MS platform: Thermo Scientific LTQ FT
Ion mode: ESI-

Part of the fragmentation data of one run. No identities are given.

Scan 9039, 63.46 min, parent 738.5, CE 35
mz[718.6] = 24
mz[705.4] = 16
mz[694.0] = 14
mz[691.6] = 16
mz[689.9] = 16
mz[676.2] = 23
mz[477.2] = 33
mz[476.1] = 133
mz[280.2] = 163
mz[279.2] = 999

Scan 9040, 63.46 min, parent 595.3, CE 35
mz[534.8] = 83
mz[526.7] = 72
mz[415.2] = 74
mz[333.1] = 112
mz[315.0] = 999
mz[280.2] = 80
mz[279.1] = 287
mz[277.3] = 54
mz[241.0] = 675
mz[223.0] = 284

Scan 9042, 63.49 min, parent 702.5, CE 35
mz[683.5] = 14
mz[599.3] = 18
mz[464.2] = 20
mz[453.2] = 28
mz[452.2] = 122
mz[446.2] = 13
mz[268.3] = 154
mz[267.2] = 999
mz[256.2] = 41
mz[255.1] = 301

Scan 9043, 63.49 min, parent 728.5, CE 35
mz[710.0] = 59
mz[660.3] = 76
mz[659.2] = 174
mz[479.2] = 29
mz[478.3] = 171
mz[464.2] = 37
mz[282.3] = 77
mz[281.3] = 530
mz[268.2] = 145
mz[267.2] = 999

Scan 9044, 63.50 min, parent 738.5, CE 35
mz[694.2] = 18
mz[692.3] = 18
mz[691.5] = 11
mz[690.4] = 14
mz[668.8] = 13
mz[477.3] = 34
mz[476.1] = 157
mz[458.2] = 23
mz[280.2] = 157
mz[279.2] = 999

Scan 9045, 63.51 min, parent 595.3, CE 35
mz[549.1] = 51
mz[526.0] = 53
mz[415.2] = 94
mz[333.1] = 99
mz[316.0] = 80
mz[315.0] = 999
mz[280.3] = 49
mz[279.3] = 232
mz[241.0] = 515
mz[222.9] = 289

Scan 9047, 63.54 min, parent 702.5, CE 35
mz[684.5] = 15
mz[655.1] = 21
mz[464.3] = 28
mz[453.3] = 30
mz[452.2] = 166
mz[434.1] = 14
mz[268.3] = 154
mz[267.2] = 999
mz[256.2] = 36
mz[255.1] = 277

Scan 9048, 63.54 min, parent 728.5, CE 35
mz[710.0] = 72
mz[668.0] = 56
mz[660.4] = 78
mz[659.1] = 103
mz[478.2] = 115
mz[464.2] = 29
mz[282.2] = 59
mz[281.2] = 451
mz[268.3] = 121
mz[267.2] = 999

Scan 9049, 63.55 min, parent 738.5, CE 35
mz[677.2] = 15
mz[668.9] = 11
mz[477.2] = 21
mz[476.2] = 154
mz[280.3] = 132
mz[279.2] = 999

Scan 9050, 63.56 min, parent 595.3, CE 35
mz[549.8] = 78
mz[534.2] = 73
mz[526.7] = 91
mz[433.2] = 61
mz[333.0] = 86
mz[316.0] = 106
mz[315.0] = 999
mz[279.3] = 263
mz[241.0] = 596
mz[222.9] = 234

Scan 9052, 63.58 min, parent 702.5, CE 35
mz[683.7] = 11
mz[656.8] = 14
mz[464.2] = 18
mz[453.1] = 34
mz[452.2] = 167
mz[447.2] = 13
mz[268.2] = 128
mz[267.2] = 999
mz[256.3] = 41
mz[255.2] = 311

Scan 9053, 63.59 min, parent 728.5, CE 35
mz[710.1] = 34
mz[681.0] = 27
mz[659.2] = 118
mz[479.2] = 42
mz[478.2] = 170
mz[464.3] = 39
mz[282.3] = 74
mz[281.2] = 518
mz[268.3] = 107
mz[267.2] = 999

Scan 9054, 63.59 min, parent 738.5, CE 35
mz[693.7] = 10
mz[692.6] = 19
mz[677.7] = 15
mz[669.3] = 10
mz[668.6] = 21
mz[477.3] = 37
mz[476.2] = 156
mz[458.1] = 15
mz[280.1] = 139
mz[279.2] = 999

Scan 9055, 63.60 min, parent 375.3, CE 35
mz[357.8] = 824
mz[356.8] = 553
mz[342.1] = 511
mz[332.0] = 487
mz[330.7] = 530
mz[329.8] = 999
mz[328.7] = 801
mz[309.9] = 415
mz[307.0] = 491
mz[233.1] = 352

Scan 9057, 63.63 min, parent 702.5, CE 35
mz[685.5] = 17
mz[656.1] = 19
mz[599.4] = 19
mz[453.2] = 21
mz[452.2] = 156
mz[446.2] = 14
mz[268.2] = 138
mz[267.1] = 999
mz[256.3] = 40
mz[255.2] = 263

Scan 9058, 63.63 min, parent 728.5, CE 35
mz[710.1] = 40
mz[660.1] = 50
mz[659.2] = 143
mz[479.3] = 51
mz[478.3] = 184
mz[464.3] = 41
mz[282.2] = 87
mz[281.1] = 505
mz[268.2] = 164
mz[267.1] = 999

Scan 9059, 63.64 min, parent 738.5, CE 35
mz[694.7] = 15
mz[692.0] = 24
mz[691.2] = 12
mz[678.5] = 13
mz[477.2] = 32
mz[476.1] = 135
mz[458.2] = 34
mz[280.3] = 112
mz[279.2] = 999

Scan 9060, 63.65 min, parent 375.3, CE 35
mz[359.1] = 213
mz[358.1] = 392
mz[331.6] = 532
mz[330.8] = 999
mz[329.8] = 660
mz[328.7] = 764
mz[307.1] = 175
mz[289.9] = 235
mz[285.1] = 154
mz[233.0] = 154

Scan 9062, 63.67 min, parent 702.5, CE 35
mz[684.5] = 15
mz[654.1] = 15
mz[464.2] = 20
mz[453.2] = 33
mz[452.1] = 155
mz[447.3] = 13
mz[268.2] = 186
mz[267.2] = 999
mz[256.3] = 37
mz[255.1] = 316

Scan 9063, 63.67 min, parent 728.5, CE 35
mz[710.1] = 37
mz[660.3] = 52
mz[659.2] = 112
mz[479.2] = 34
mz[478.2] = 192
mz[464.2] = 35
mz[282.2] = 70
mz[281.2] = 531
mz[268.2] = 148
mz[267.1] = 999

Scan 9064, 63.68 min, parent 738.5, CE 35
mz[719.8] = 10
mz[692.3] = 11
mz[573.1] = 11
mz[477.3] = 16
mz[476.2] = 157
mz[280.2] = 150
mz[279.2] = 999

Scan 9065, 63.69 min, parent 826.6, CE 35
mz[808.5] = 11
mz[807.4] = 21
mz[780.3] = 45
mz[778.0] = 18
mz[767.5] = 343
mz[766.4] = 999
mz[765.6] = 268
mz[764.3] = 320
mz[762.2] = 10
mz[279.3] = 26

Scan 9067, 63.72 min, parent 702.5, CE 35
mz[683.6] = 25
mz[656.2] = 13
mz[654.6] = 11
mz[464.1] = 19
mz[453.2] = 38
mz[452.2] = 133
mz[268.3] = 122
mz[267.2] = 999
mz[256.3] = 27
mz[255.3] = 292

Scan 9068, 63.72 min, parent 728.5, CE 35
mz[709.9] = 41
mz[660.3] = 40
mz[659.2] = 136
mz[479.4] = 49
mz[478.2] = 165
mz[464.1] = 43
mz[282.2] = 86
mz[281.3] = 520
mz[268.3] = 124
mz[267.2] = 999

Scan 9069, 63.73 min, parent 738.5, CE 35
mz[718.0] = 11
mz[669.0] = 18
mz[477.2] = 35
mz[476.2] = 146
mz[458.1] = 12
mz[280.2] = 136
mz[279.2] = 999

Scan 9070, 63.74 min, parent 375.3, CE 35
mz[359.9] = 193
mz[358.0] = 421
mz[331.9] = 271
mz[330.9] = 999
mz[329.8] = 322
mz[328.9] = 590
mz[316.9] = 300
mz[311.1] = 264
mz[305.8] = 302
mz[290.8] = 191

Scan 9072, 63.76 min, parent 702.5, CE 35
mz[683.5] = 13
mz[464.1] = 15
mz[460.8] = 17
mz[453.3] = 27
mz[452.1] = 143
mz[434.3] = 21
mz[268.3] = 170
mz[267.2] = 999
mz[256.3] = 48
mz[255.3] = 303

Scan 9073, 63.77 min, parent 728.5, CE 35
mz[660.4] = 47
mz[659.2] = 139
mz[479.2] = 40
mz[478.2] = 184
mz[464.3] = 46
mz[282.2] = 97
mz[281.2] = 515
mz[268.2] = 152
mz[267.1] = 999
mz[253.2] = 24

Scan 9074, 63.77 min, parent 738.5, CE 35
mz[719.4] = 13
mz[693.3] = 11
mz[692.3] = 18
mz[691.0] = 19
mz[690.2] = 19
mz[477.2] = 42
mz[476.2] = 171
mz[458.0] = 30
mz[280.2] = 170
mz[279.2] = 999

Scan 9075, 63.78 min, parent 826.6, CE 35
mz[807.4] = 18
mz[781.4] = 17
mz[779.4] = 46
mz[778.2] = 25
mz[767.3] = 296
mz[766.3] = 999
mz[765.5] = 239
mz[764.2] = 296
mz[605.2] = 11
mz[279.0] = 14

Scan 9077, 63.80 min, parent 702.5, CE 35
mz[599.5] = 15
mz[464.2] = 17
mz[461.0] = 11
mz[453.2] = 37
mz[452.1] = 169
mz[434.1] = 14
mz[268.2] = 122
mz[267.1] = 999
mz[256.3] = 52
mz[255.1] = 294

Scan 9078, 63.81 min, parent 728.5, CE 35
mz[710.1] = 43
mz[668.2] = 36
mz[660.3] = 48
mz[659.2] = 143
mz[478.2] = 164
mz[295.3] = 29
mz[282.3] = 88
mz[281.2] = 526
mz[268.2] = 156
mz[267.1] = 999

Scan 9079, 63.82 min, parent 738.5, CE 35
mz[720.4] = 12
mz[692.4] = 14
mz[691.2] = 12
mz[675.8] = 16
mz[669.1] = 10
mz[477.2] = 25
mz[476.2] = 161
mz[458.1] = 27
mz[280.3] = 165
mz[279.2] = 999

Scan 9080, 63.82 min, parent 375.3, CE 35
mz[360.2] = 323
mz[358.9] = 517
mz[357.0] = 280
mz[356.0] = 434
mz[330.9] = 938
mz[329.9] = 730
mz[328.8] = 999
mz[307.8] = 483
mz[306.7] = 401
mz[306.0] = 504

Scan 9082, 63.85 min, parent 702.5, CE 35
mz[685.6] = 20
mz[599.4] = 15
mz[464.1] = 23
mz[453.2] = 15
mz[452.2] = 155
mz[434.3] = 10
mz[268.3] = 162
mz[267.2] = 999
mz[256.2] = 47
mz[255.2] = 283

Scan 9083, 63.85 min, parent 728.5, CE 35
mz[710.3] = 40
mz[660.3] = 63
mz[659.2] = 177
mz[479.2] = 33
mz[478.2] = 209
mz[464.3] = 32
mz[282.3] = 64
mz[281.2] = 559
mz[268.2] = 146
mz[267.2] = 999

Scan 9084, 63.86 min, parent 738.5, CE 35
mz[719.4] = 16
mz[693.3] = 13
mz[690.8] = 20
mz[676.6] = 14
mz[477.3] = 44
mz[476.2] = 130
mz[280.2] = 137
mz[279.1] = 999

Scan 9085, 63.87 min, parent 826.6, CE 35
mz[807.3] = 28
mz[780.2] = 25
mz[779.2] = 14
mz[767.3] = 231
mz[766.2] = 999
mz[764.3] = 243
mz[763.7] = 33
mz[279.2] = 11

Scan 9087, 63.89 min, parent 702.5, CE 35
mz[685.0] = 20
mz[683.4] = 25
mz[634.4] = 19
mz[464.1] = 24
mz[453.2] = 22
mz[452.2] = 152
mz[268.2] = 136
mz[267.2] = 999
mz[256.3] = 41
mz[255.2] = 316

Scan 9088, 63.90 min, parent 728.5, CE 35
mz[709.6] = 47
mz[660.3] = 51
mz[659.2] = 108
mz[479.1] = 45
mz[478.1] = 140
mz[464.2] = 40
mz[282.2] = 75
mz[281.2] = 464
mz[268.3] = 142
mz[267.2] = 999

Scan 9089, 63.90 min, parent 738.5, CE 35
mz[719.2] = 17
mz[692.6] = 22
mz[690.4] = 13
mz[477.2] = 28
mz[476.2] = 148
mz[280.3] = 147
mz[279.2] = 999

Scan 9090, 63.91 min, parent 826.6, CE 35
mz[808.2] = 16
mz[807.1] = 20
mz[781.2] = 14
mz[779.3] = 34
mz[767.4] = 246
mz[766.3] = 999
mz[765.4] = 174
mz[764.2] = 284
mz[757.7] = 12
mz[279.3] = 21

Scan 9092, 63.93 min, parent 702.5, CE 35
mz[685.6] = 14
mz[683.5] = 12
mz[464.1] = 16
mz[453.2] = 26
mz[452.2] = 165
mz[434.3] = 12
mz[268.3] = 180
mz[267.2] = 999
mz[256.3] = 45
mz[255.3] = 340

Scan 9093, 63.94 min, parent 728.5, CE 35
mz[710.2] = 46
mz[668.3] = 37
mz[660.4] = 41
mz[659.2] = 121
mz[479.4] = 46
mz[478.2] = 227
mz[282.4] = 72
mz[281.2] = 525
mz[268.3] = 89
mz[267.2] = 999

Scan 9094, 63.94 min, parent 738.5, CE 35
mz[717.9] = 10
mz[690.5] = 20
mz[676.5] = 12
mz[477.2] = 21
mz[476.2] = 142
mz[458.2] = 32
mz[280.2] = 154
mz[279.2] = 999

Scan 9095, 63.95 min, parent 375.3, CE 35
mz[359.1] = 348
mz[357.7] = 999
mz[356.5] = 415
mz[330.9] = 633
mz[329.8] = 879
mz[328.9] = 592
mz[316.9] = 227
mz[307.9] = 320
mz[233.2] = 385
mz[231.8] = 204

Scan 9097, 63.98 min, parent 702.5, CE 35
mz[683.3] = 14
mz[655.5] = 17
mz[464.3] = 11
mz[453.3] = 34
mz[452.1] = 161
mz[434.1] = 14
mz[268.3] = 145
mz[267.2] = 999
mz[256.3] = 23
mz[255.3] = 258

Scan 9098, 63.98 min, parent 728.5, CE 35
mz[710.0] = 51
mz[660.2] = 47
mz[659.1] = 127
mz[479.2] = 56
mz[478.2] = 179
mz[464.2] = 31
mz[282.4] = 70
mz[281.2] = 493
mz[268.2] = 147
mz[267.2] = 999

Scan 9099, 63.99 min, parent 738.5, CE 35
mz[715.8] = 11
mz[693.2] = 18
mz[690.5] = 15
mz[670.3] = 11
mz[477.1] = 43
mz[476.1] = 143
mz[458.3] = 20
mz[280.3] = 131
mz[279.2] = 999

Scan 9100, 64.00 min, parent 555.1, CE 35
mz[410.0] = 12
mz[409.0] = 63
mz[284.0] = 151
mz[283.0] = 999
mz[272.1] = 72
mz[271.0] = 492
mz[162.9] = 45

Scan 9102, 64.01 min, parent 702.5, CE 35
mz[685.3] = 14
mz[684.0] = 14
mz[464.0] = 18
mz[453.2] = 30
mz[452.2] = 181
mz[268.3] = 174
mz[267.2] = 999
mz[256.2] = 64
mz[255.2] = 334

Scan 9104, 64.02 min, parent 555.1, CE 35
mz[409.1] = 43
mz[284.0] = 132
mz[283.0] = 999
mz[272.0] = 73
mz[271.0] = 502
mz[162.9] = 51

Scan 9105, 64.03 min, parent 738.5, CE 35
mz[719.0] = 19
mz[692.5] = 23
mz[690.9] = 12
mz[477.2] = 54
mz[476.1] = 122
mz[458.2] = 18
mz[280.3] = 125
mz[279.2] = 999

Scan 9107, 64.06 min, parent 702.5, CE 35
mz[685.6] = 14
mz[599.4] = 14
mz[464.1] = 16
mz[453.3] = 40
mz[452.1] = 130
mz[434.3] = 17
mz[268.3] = 169
mz[267.1] = 999
mz[256.1] = 22
mz[255.2] = 282

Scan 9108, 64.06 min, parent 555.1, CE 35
mz[409.0] = 59
mz[284.0] = 146
mz[283.0] = 999
mz[272.0] = 63
mz[271.0] = 490
mz[163.0] = 52

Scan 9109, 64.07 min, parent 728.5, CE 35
mz[710.1] = 44
mz[660.3] = 53
mz[659.3] = 139
mz[479.3] = 33
mz[478.3] = 170
mz[464.3] = 48
mz[282.3] = 96
mz[281.2] = 508
mz[268.2] = 177
mz[267.2] = 999

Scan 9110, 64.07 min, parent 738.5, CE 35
mz[692.2] = 15
mz[690.8] = 14
mz[669.1] = 14
mz[477.2] = 35
mz[476.1] = 175
mz[458.3] = 20
mz[280.3] = 160
mz[279.2] = 999

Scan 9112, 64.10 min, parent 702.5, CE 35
mz[685.4] = 12
mz[683.3] = 18
mz[599.5] = 15
mz[464.3] = 27
mz[453.3] = 33
mz[452.3] = 155
mz[268.3] = 157
mz[267.2] = 999
mz[256.3] = 55
mz[255.2] = 297

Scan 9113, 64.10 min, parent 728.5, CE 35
mz[681.5] = 41
mz[660.2] = 51
mz[659.2] = 111
mz[479.3] = 35
mz[478.3] = 221
mz[464.2] = 39
mz[282.2] = 114
mz[281.2] = 536
mz[268.3] = 155
mz[267.2] = 999

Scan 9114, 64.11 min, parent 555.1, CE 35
mz[410.1] = 13
mz[409.0] = 48
mz[284.1] = 148
mz[283.0] = 999
mz[272.1] = 83
mz[271.0] = 465
mz[163.0] = 60
